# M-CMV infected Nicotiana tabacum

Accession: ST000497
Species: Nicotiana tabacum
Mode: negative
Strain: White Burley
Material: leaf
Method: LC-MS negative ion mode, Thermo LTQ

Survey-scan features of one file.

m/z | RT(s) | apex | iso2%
586.4 | 323 | 3.9e3 | -
600.4 | 323 | 3.0e3 | -
587.6 | 323 | 2.5e3 | -
699.8 | 323 | 2.4e3 | -
658.6 | 323 | 2.4e3 | -
162.1 | 323 | 1.4e3 | -
895.2 | 323 | 1.1e3 | -
351.3 | 323 | 3.5e3 | -
806.5 | 323 | 1.5e3 | -
966.8 | 323 | 9.0e2 | -
768.7 | 323 | 8.7e2 | -
725.6 | 324 | 3.0e3 | -
623.7 | 324 | 2.5e3 | -
493.5 | 324 | 2.1e3 | -
837.9 | 324 | 1.7e3 | -
636.9 | 324 | 1.4e3 | -
899.4 | 324 | 1.4e3 | -
499.4 | 324 | 1.3e3 | -
755.7 | 324 | 1.2e3 | -
811.7 | 324 | 1.2e3 | -
523.5 | 324 | 1.0e3 | -
397.4 | 324 | 4.6e3 | -
106.2 | 324 | 1.9e3 | -
807.5 | 324 | 1.9e3 | -
336.8 | 324 | 1.4e3 | -
664.9 | 324 | 1.3e3 | -
455.5 | 324 | 1.0e3 | -
583.6 | 324 | 9.7e2 | -
995.6 | 324 | 8.7e2 | -
834.7 | 325 | 4.2e3 | -
329.5 | 325 | 4.1e3 | -
441.5 | 325 | 4.0e3 | -
650.7 | 325 | 2.2e3 | -
693.6 | 325 | 2.1e3 | -
609.3 | 325 | 2.0e3 | -
641.8 | 325 | 1.9e3 | -
376.3 | 325 | 1.8e3 | -
305.4 | 325 | 1.7e3 | -
368.9 | 325 | 1.6e3 | -
824.0 | 325 | 1.3e3 | -
251.4 | 325 | 1.3e3 | -
626.7 | 325 | 3.0e3 | -
728.8 | 325 | 2.7e3 | -
810.8 | 325 | 2.6e3 | -
666.7 | 325 | 2.4e3 | -
720.7 | 325 | 2.1e3 | -
769.7 | 325 | 2.1e3 | -
940.4 | 325 | 1.9e3 | -
457.5 | 325 | 1.9e3 | -
853.3 | 325 | 1.6e3 | -
805.8 | 325 | 1.4e3 | -
358.5 | 325 | 1.4e3 | -
366.5 | 325 | 1.3e3 | -
983.5 | 325 | 9.3e2 | -
894.6 | 325 | 9.3e2 | -
950.5 | 325 | 8.1e2 | -
673.7 | 325 | 2.8e3 | -
541.5 | 325 | 2.7e3 | -
439.5 | 325 | 2.2e3 | -
527.5 | 325 | 2.1e3 | -
946.0 | 325 | 1.7e3 | -
607.1 | 325 | 1.5e3 | -
959.9 | 325 | 1.4e3 | -
316.5 | 325 | 1.2e3 | -
963.7 | 325 | 1.0e3 | -
783.5 | 325 | 9.6e2 | -
379.5 | 326 | 3.7e3 | -
579.6 | 326 | 2.7e3 | -
511.5 | 326 | 2.7e3 | -
415.2 | 326 | 2.3e3 | -
223.2 | 326 | 2.1e3 | -
672.9 | 326 | 2.0e3 | -
817.7 | 326 | 1.7e3 | -
965.6 | 326 | 1.5e3 | -
877.7 | 326 | 1.5e3 | -
585.5 | 326 | 9.8e2 | -
520.5 | 326 | 4.0e3 | -
724.5 | 326 | 3.0e3 | -
845.8 | 326 | 1.8e3 | -
836.8 | 326 | 1.3e3 | -
958.9 | 326 | 1.2e3 | -
451.4 | 326 | 9.8e2 | -
847.1 | 327 | 4.0e3 | -
429.3 | 327 | 3.5e3 | -
550.7 | 327 | 2.1e3 | -
399.4 | 327 | 1.9e3 | -
226.3 | 327 | 1.9e3 | -
691.6 | 327 | 1.6e3 | -
465.5 | 327 | 1.5e3 | -
901.8 | 327 | 9.6e2 | -
195.1 | 327 | 7.0e2 | -
697.7 | 327 | 4.2e3 | -
766.7 | 327 | 3.2e3 | -
351.0 | 327 | 3.2e3 | -
778.7 | 327 | 3.1e3 | -
512.6 | 327 | 2.6e3 | -
564.5 | 327 | 2.0e3 | -
928.4 | 327 | 2.0e3 | -
516.5 | 327 | 1.8e3 | -
413.3 | 327 | 1.7e3 | -
919.6 | 327 | 1.4e3 | -
322.5 | 327 | 1.3e3 | -
425.4 | 327 | 1.3e3 | -
552.9 | 327 | 1.2e3 | -
861.2 | 328 | 4.5e3 | -
263.4 | 328 | 1.8e3 | -
959.4 | 328 | 1.6e3 | -
132.1 | 328 | 1.3e3 | -
175.1 | 328 | 1.2e3 | -
962.6 | 328 | 9.2e2 | -
823.6 | 328 | 3.6e3 | -
835.7 | 328 | 2.5e3 | -
407.4 | 328 | 2.4e3 | -
935.3 | 328 | 2.4e3 | -
393.9 | 328 | 2.3e3 | -
740.7 | 328 | 1.8e3 | -
231.2 | 328 | 1.6e3 | -
370.6 | 328 | 1.6e3 | -
383.4 | 328 | 1.5e3 | -
162.1 | 328 | 1.3e3 | -
679.7 | 328 | 1.3e3 | -
535.6 | 328 | 1.2e3 | -
136.0 | 328 | 9.1e2 | -
422.8 | 329 | 3.4e3 | -
352.9 | 329 | 3.1e3 | -
303.4 | 329 | 2.7e3 | -
664.7 | 329 | 2.5e3 | -
849.7 | 329 | 2.2e3 | -
625.0 | 329 | 1.8e3 | -
920.7 | 329 | 1.7e3 | -
798.6 | 329 | 1.7e3 | -
837.6 | 329 | 1.6e3 | -
978.2 | 329 | 1.2e3 | -
984.7 | 329 | 1.1e3 | -
951.4 | 329 | 4.3e3 | -
368.5 | 329 | 4.2e3 | -
128.1 | 329 | 2.0e3 | -
804.9 | 329 | 1.4e3 | -
651.8 | 329 | 1.4e3 | -
891.5 | 329 | 1.2e3 | -
515.4 | 329 | 4.6e3 | -
369.5 | 329 | 3.6e3 | -
936.8 | 329 | 3.3e3 | -
627.6 | 329 | 3.1e3 | -
754.5 | 329 | 1.9e3 | -
625.3 | 329 | 1.7e3 | -
963.2 | 329 | 1.5e3 | -
680.8 | 329 | 1.2e3 | -
100.1 | 329 | 1.2e3 | -
174.1 | 329 | 9.7e2 | -
781.3 | 329 | 9.5e2 | -
847.5 | 330 | 4.2e3 | -
633.1 | 330 | 3.8e3 | -
965.9 | 330 | 1.7e3 | -
672.0 | 330 | 1.7e3 | -
809.7 | 330 | 1.6e3 | -
879.6 | 330 | 1.2e3 | -
551.7 | 330 | 1.2e3 | -
803.0 | 330 | 1.0e3 | -
471.5 | 330 | 4.1e3 | -
758.4 | 330 | 4.0e3 | -
767.7 | 330 | 3.1e3 | -
816.0 | 330 | 2.6e3 | -
722.8 | 330 | 2.6e3 | -
797.7 | 330 | 2.3e3 | -
397.8 | 330 | 1.5e3 | -
883.4 | 330 | 1.1e3 | -
699.6 | 331 | 2.5e3 | -
968.5 | 331 | 1.7e3 | -
581.7 | 331 | 1.4e3 | -
975.5 | 331 | 1.1e3 | -
413.4 | 331 | 8.4e2 | -
684.9 | 331 | 4.1e3 | -
371.4 | 331 | 3.9e3 | -
758.1 | 331 | 3.5e3 | -
487.3 | 331 | 3.0e3 | -
491.4 | 331 | 2.6e3 | -
388.7 | 331 | 2.5e3 | -
928.7 | 331 | 2.2e3 | -
264.4 | 331 | 1.8e3 | -
479.4 | 331 | 1.7e3 | -
971.4 | 331 | 1.6e3 | -
435.4 | 332 | 4.1e3 | -
753.5 | 332 | 4.0e3 | -
903.7 | 332 | 3.6e3 | -
461.6 | 332 | 2.9e3 | -
443.4 | 332 | 2.0e3 | -
981.5 | 332 | 1.4e3 | -
376.3 | 332 | 1.4e3 | -
182.3 | 332 | 1.4e3 | -
769.6 | 332 | 1.2e3 | -
836.6 | 332 | 8.8e2 | -
497.5 | 332 | 4.2e3 | -
667.8 | 332 | 4.0e3 | -
249.4 | 332 | 4.0e3 | -
862.3 | 332 | 4.0e3 | -
863.5 | 332 | 3.9e3 | -
733.7 | 332 | 2.8e3 | -
523.5 | 332 | 2.7e3 | -
969.5 | 332 | 2.3e3 | -
